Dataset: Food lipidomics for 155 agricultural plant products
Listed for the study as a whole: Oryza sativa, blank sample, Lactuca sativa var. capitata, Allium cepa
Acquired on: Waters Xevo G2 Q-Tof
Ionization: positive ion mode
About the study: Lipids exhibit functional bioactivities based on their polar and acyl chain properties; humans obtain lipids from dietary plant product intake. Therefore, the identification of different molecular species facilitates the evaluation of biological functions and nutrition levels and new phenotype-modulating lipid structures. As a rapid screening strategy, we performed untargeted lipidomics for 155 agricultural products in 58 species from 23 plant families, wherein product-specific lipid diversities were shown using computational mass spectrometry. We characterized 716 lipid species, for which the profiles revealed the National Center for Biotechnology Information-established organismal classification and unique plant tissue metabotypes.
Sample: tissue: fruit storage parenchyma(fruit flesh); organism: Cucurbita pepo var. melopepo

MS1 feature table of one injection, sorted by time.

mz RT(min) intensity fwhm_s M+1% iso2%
691.496 7.56 1.0e3 9 - -
726.668 7.56 8.3e2 4 - -
195.124 7.56 6.0e2 18 - -
739.692 7.56 4.9e2 4 - -
907.788 7.57 9.2e2 3 - -
713.505 7.57 8.4e2 5 - -
409.383 7.57 7.8e2 4 - -
902.795 7.57 7.7e2 6 - -
151.099 7.57 7.5e2 20 - -
944.735 7.57 6.7e2 4 - -
855.713 7.57 6.2e2 8 - -
980.275 7.57 1.7e3 6 - -
898.793 7.57 7.9e2 3 - -
872.774 7.57 6.6e2 6 - -
943.718 7.57 5.7e2 5 - -
901.797 7.57 5.5e2 3 - -
198.160 7.57 5.4e2 4 - -
518.297 7.58 6.8e2 4 - -
551.557 7.58 6.2e2 7 - -
195.129 7.58 5.9e2 5 - -
754.700 7.58 4.8e2 4 - -
1038.874 7.58 4.6e2 5 - -
778.626 7.58 4.6e2 6 - -
872.664 7.59 1.0e3 3 - -
267.146 7.59 1.0e3 15 - -
714.492 7.59 8.9e2 4 - -
399.345 7.59 8.8e2 11 - -
135.104 7.59 5.6e2 6 - -
740.677 7.60 1.7e3 19 - -
888.653 7.60 1.4e3 5 - -
399.350 7.60 9.3e2 16 - -
114.092 7.60 8.7e2 19 - -
689.494 7.61 1.2e3 9 - -
890.734 7.61 1.1e3 11 - -
725.690 7.61 9.5e2 9 - -
693.448 7.61 7.9e2 9 - -
791.691 7.61 7.5e2 9 - -
428.380 7.61 5.2e2 13 - -
207.155 7.61 4.7e2 7 - -
1106.916 7.63 1.5e3 6 - -
251.182 7.63 1.3e3 13 - -
714.503 7.63 9.3e2 8 - -
909.771 7.63 6.7e2 12 - -
765.692 7.63 4.5e2 8 - -
980.783 7.64 9.7e2 7 - -
338.341 7.64 9.1e2 13 - -
948.753 7.64 7.7e2 13 - -
920.302 7.67 1.9e3 7 - -
976.794 7.67 9.8e2 7 - -
919.734 7.67 9.5e2 6 - -
875.710 7.67 8.3e2 6 - -
444.401 7.67 7.7e2 21 - -
895.209 7.67 6.9e2 6 - -
967.778 7.67 6.9e2 8 - -
945.777 7.67 5.6e2 8 - -
876.679 7.67 4.8e2 6 - -
946.761 7.70 1.3e3 14 - -
428.373 7.70 6.8e2 14 - -
779.682 7.70 5.3e2 7 - -
945.741 7.72 1.5e3 9 - -
689.503 7.72 1.3e3 15 - -
741.676 7.72 1.2e3 14 - -
949.767 7.72 8.0e2 13 - -
102.092 7.72 5.7e2 12 - -
966.808 7.72 5.7e2 7 - -
778.689 7.76 1.9e3 16 - -
427.373 7.76 1.6e3 11 - -
752.690 7.76 1.4e3 5 - -
207.159 7.76 7.5e2 11 - -
371.316 7.76 7.0e2 15 - -
874.778 7.76 6.4e2 12 - -
693.448 7.76 5.9e2 7 - -
712.684 7.76 5.7e2 11 - -
755.644 7.76 5.6e2 8 - -
710.470 7.79 8.0e2 19 - -
139.051 7.79 7.2e2 11 - -
764.683 7.79 4.8e2 11 - -
392.289 7.81 1.7e3 15 - -
712.494 7.81 9.8e2 15 - -
756.707 7.81 9.3e2 15 - -
692.507 7.81 8.6e2 15 - -
449.332 7.81 5.9e2 16 - -
847.674 7.81 5.8e2 7 - -
782.722 7.81 4.7e2 15 - -
755.676 7.83 1.5e3 7 - -
193.143 7.83 1.0e3 15 - -
338.347 7.83 5.9e2 17 - -
707.640 7.83 5.3e2 7 - -
485.421 7.83 5.0e2 8 - -
517.298 7.85 1.1e3 14 - -
241.706 7.85 6.9e2 23 - -
756.670 7.86 6.2e2 8 - -
371.310 7.88 8.3e2 9 - -
117.091 7.88 5.4e2 25 - -
999.837 7.90 1.8e3 10 - -
884.752 7.90 1.2e3 14 - -
716.517 7.90 7.5e2 34 - -
876.722 7.90 5.9e2 10 - -
309.228 7.90 5.5e2 17 - -
941.777 7.90 5.0e2 11 - -
868.973 7.93 1.6e3 6 - -
925.794 7.93 7.4e2 10 - -
979.792 7.93 5.5e2 10 - -
908.759 7.96 1.9e3 9 - -
792.725 7.96 1.7e3 13 - -
923.774 7.96 1.7e3 19 - -
755.698 7.96 1.0e3 12 - -
695.617 7.96 8.7e2 7 - -
1064.900 7.96 8.7e2 9 - -
947.779 7.96 8.6e2 11 - -
1067.912 7.96 8.0e2 8 - -
1024.844 7.96 6.2e2 11 - -
871.567 7.96 6.0e2 10 - -
963.783 7.99 1.9e3 9 95 -
945.746 7.99 1.1e3 9 - -
714.492 7.99 1.0e3 18 - -
726.690 7.99 8.2e2 14 - -
1066.896 7.99 7.2e2 10 - -
1055.302 7.99 6.3e2 11 - -
995.341 8.02 1.7e3 6 - -
1116.894 8.02 1.2e3 5 - -
279.163 8.02 9.2e2 18 - -
950.792 8.02 6.9e2 12 - -
832.736 8.02 6.3e2 8 - -
930.803 8.06 1.8e3 7 - -
427.382 8.06 1.4e3 15 - -
712.494 8.06 9.1e2 12 - -
371.316 8.06 6.8e2 17 - -
925.736 8.06 6.6e2 10 - -
139.050 8.06 6.5e2 8 - -
971.590 8.06 4.9e2 4 - -
251.186 8.07 1.5e3 48 - -
578.590 8.07 9.5e2 7 - -
997.317 8.07 9.2e2 4 - -
710.493 8.07 4.6e2 8 - -
847.744 8.09 1.1e3 11 - -
519.293 8.09 9.0e2 6 - -
808.711 8.09 8.8e2 10 - -
824.752 8.09 5.6e2 7 - -
312.360 8.09 5.2e2 39 - -
823.760 8.09 4.9e2 6 - -
428.377 8.09 4.7e2 11 - -
691.511 8.11 1.1e3 21 - -
809.733 8.11 1.1e3 10 - -
645.596 8.11 9.2e2 5 - -
847.728 8.11 8.8e2 9 - -
848.759 8.11 7.3e2 8 - -
449.336 8.11 6.7e2 15 - -
713.502 8.11 4.5e2 15 - -
947.760 8.12 1.8e3 9 - -
420.320 8.12 1.3e3 8 - -
691.498 8.12 7.6e2 13 - -
886.770 8.15 1.3e3 6 - -
716.518 8.15 5.4e2 9 - -
704.627 8.15 5.3e2 7 - -
926.754 8.18 1.2e3 17 - -
796.741 8.18 1.1e3 9 - -
195.124 8.18 5.9e2 7 - -
714.518 8.18 5.5e2 7 - -
575.499 8.18 4.7e2 9 - -
1001.850 8.20 1.7e3 7 - -
961.664 8.20 7.1e2 7 - -
1143.903 8.20 6.1e2 6 - -
689.495 8.23 1.5e3 30 - -
712.504 8.23 8.1e2 10 - -
176.139 8.23 5.2e2 9 - -
958.804 8.25 1.0e3 7 - -
696.627 8.27 1.9e3 7 - -
241.203 8.27 1.5e3 34 - -
947.741 8.27 8.1e2 12 - -
517.296 8.30 1.6e3 15 - -
965.781 8.30 1.4e3 8 - -
806.726 8.30 9.3e2 6 - -
964.805 8.30 8.1e2 14 - -
671.464 8.30 6.3e2 7 - -
117.092 8.30 5.7e2 6 - -
156.114 8.30 5.6e2 10 - -
952.819 8.30 4.6e2 8 - -
767.688 8.30 4.5e2 12 - -
824.748 8.32 9.2e2 10 - -
754.681 8.32 5.1e2 9 - -
119.087 8.32 4.5e2 12 - -
966.799 8.34 1.2e3 7 - -
279.158 8.34 1.0e3 11 - -
420.313 8.34 9.6e2 7 - -
810.749 8.34 8.9e2 6 - -
967.817 8.34 8.5e2 7 - -
712.488 8.34 7.5e2 17 - -
135.101 8.34 5.6e2 6 - -
1012.848 8.34 1.5e3 4 - -
1013.864 8.34 1.0e3 9 - -
151.097 8.34 7.8e2 7 - -
825.689 8.34 7.0e2 7 - -
862.758 8.34 6.5e2 6 - -
919.737 8.34 6.2e2 12 - -
450.341 8.34 6.0e2 4 - -
444.407 8.34 5.9e2 29 - -
338.345 8.36 9.0e2 5 - -
920.702 8.36 8.4e2 6 - -
1130.312 8.36 6.5e2 6 - -
